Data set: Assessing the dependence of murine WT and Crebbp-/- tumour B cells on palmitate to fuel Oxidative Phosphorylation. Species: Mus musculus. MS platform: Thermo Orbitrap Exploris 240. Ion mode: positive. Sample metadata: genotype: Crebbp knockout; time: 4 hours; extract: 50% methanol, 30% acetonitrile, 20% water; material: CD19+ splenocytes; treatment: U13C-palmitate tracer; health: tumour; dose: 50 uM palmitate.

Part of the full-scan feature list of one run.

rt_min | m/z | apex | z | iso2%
6.69 | 368.600 | 5.1e4 | - | -
6.71 | 239.139 | 7.6e5 | 1 | -
6.71 | 292.036 | 3.5e5 | - | -
6.71 | 313.176 | 2.7e5 | - | -
6.71 | 503.124 | 1.9e5 | 1 | -
6.71 | 294.033 | 1.3e5 | - | -
6.71 | 474.144 | 8.5e4 | - | -
6.71 | 388.197 | 7.0e4 | - | -
6.71 | 151.087 | 5.2e4 | - | -
6.72 | 370.186 | 6.6e4 | - | -
6.74 | 246.134 | 9.1e4 | - | -
6.74 | 202.107 | 6.2e4 | - | -
6.75 | 186.124 | 4.9e5 | - | -
6.75 | 505.120 | 8.2e4 | - | -
6.77 | 247.058 | 1.3e5 | - | -
6.77 | 172.097 | 5.8e4 | - | -
6.77 | 269.040 | 5.2e4 | - | -
6.78 | 162.113 | 1.0e6 | - | -
6.78 | 190.107 | 4.2e5 | - | -
6.78 | 304.087 | 7.4e4 | - | -
6.78 | 112.076 | 5.1e4 | - | -
6.80 | 205.068 | 4.9e5 | - | -
6.80 | 247.129 | 1.6e5 | - | -
6.80 | 183.102 | 6.8e4 | - | -
6.80 | 243.149 | 5.8e4 | - | -
6.80 | 579.688 | 5.4e4 | - | -
6.80 | 271.227 | 5.2e4 | - | -
6.81 | 118.086 | 9.1e5 | - | -
6.81 | 486.281 | 1.9e5 | - | -
6.81 | 309.042 | 1.1e5 | - | -
6.81 | 212.052 | 1.0e5 | - | -
6.81 | 344.091 | 5.6e4 | - | -
6.81 | 474.115 | 5.1e4 | - | -
6.83 | 180.087 | 1.1e6 | - | -
6.83 | 102.128 | 9.5e5 | - | -
6.83 | 416.156 | 1.4e5 | - | -
6.83 | 185.056 | 6.2e4 | - | -
6.83 | 275.135 | 5.1e4 | - | -
6.84 | 371.316 | 1.5e5 | - | -
6.84 | 212.108 | 1.1e5 | - | -
6.84 | 212.079 | 8.5e4 | - | -
6.84 | 288.144 | 7.2e4 | - | -
6.84 | 201.112 | 5.6e4 | - | -
6.84 | 475.143 | 5.4e4 | - | -
6.84 | 104.073 | 5.3e4 | - | -
6.86 | 212.089 | 5.4e5 | - | -
6.86 | 391.175 | 2.3e5 | 1 | -
6.86 | 520.130 | 1.5e5 | - | -
6.88 | 181.090 | 8.5e4 | - | -
6.88 | 645.127 | 6.9e4 | - | -
6.89 | 192.138 | 2.0e5 | - | -
6.91 | 416.028 | 9.2e4 | - | -
6.91 | 340.619 | 7.2e4 | - | -
6.92 | 385.129 | 2.0e5 | 1 | -
6.92 | 627.116 | 9.2e4 | - | -
6.92 | 229.199 | 6.8e4 | - | -
6.92 | 198.112 | 6.1e4 | - | -
6.94 | 175.123 | 6.1e5 | - | -
6.94 | 596.217 | 2.6e5 | - | -
6.94 | 244.118 | 8.6e4 | - | -
6.94 | 212.034 | 7.9e4 | - | -
6.95 | 166.975 | 8.3e4 | - | -
6.97 | 118.086 | 8.8e5 | - | -
6.97 | 342.202 | 6.4e4 | - | -
6.97 | 406.189 | 6.3e4 | - | -
6.97 | 515.988 | 5.9e4 | - | -
6.98 | 212.089 | 5.1e5 | - | -
6.98 | 162.112 | 5.0e5 | - | -
6.98 | 579.278 | 6.7e4 | - | -
6.98 | 243.134 | 6.4e4 | - | -
6.98 | 329.280 | 5.8e4 | - | -
6.98 | 388.342 | 5.1e4 | - | -
7.00 | 291.069 | 1.1e5 | - | -
7.00 | 547.701 | 5.3e4 | - | -
7.02 | 434.039 | 1.0e5 | - | -
7.02 | 100.077 | 9.1e4 | - | -
7.02 | 275.091 | 7.3e4 | - | -
7.02 | 203.085 | 6.7e4 | - | -
7.02 | 290.035 | 6.0e4 | - | -
7.02 | 236.128 | 6.0e4 | - | -
7.02 | 406.222 | 5.3e4 | - | -
7.02 | 255.232 | 5.1e4 | - | -
7.03 | 316.162 | 2.0e5 | - | -
7.03 | 90.055 | 1.3e5 | - | -
7.03 | 212.080 | 1.3e5 | - | -
7.03 | 406.132 | 1.3e5 | - | -
7.03 | 256.059 | 9.3e4 | - | -
7.03 | 317.154 | 8.5e4 | - | -
7.03 | 168.077 | 8.2e4 | - | -
7.03 | 447.691 | 7.7e4 | - | -
7.03 | 230.175 | 5.9e4 | - | -
7.05 | 402.144 | 1.0e5 | - | -
7.05 | 467.147 | 9.1e4 | - | -
7.05 | 401.195 | 8.0e4 | - | -
7.05 | 279.159 | 6.9e4 | - | -
7.05 | 617.220 | 6.9e4 | - | -
7.05 | 445.173 | 5.6e4 | - | -
7.06 | 161.107 | 1.0e6 | - | -
7.06 | 116.071 | 5.3e5 | - | -
7.06 | 88.076 | 2.0e5 | - | -
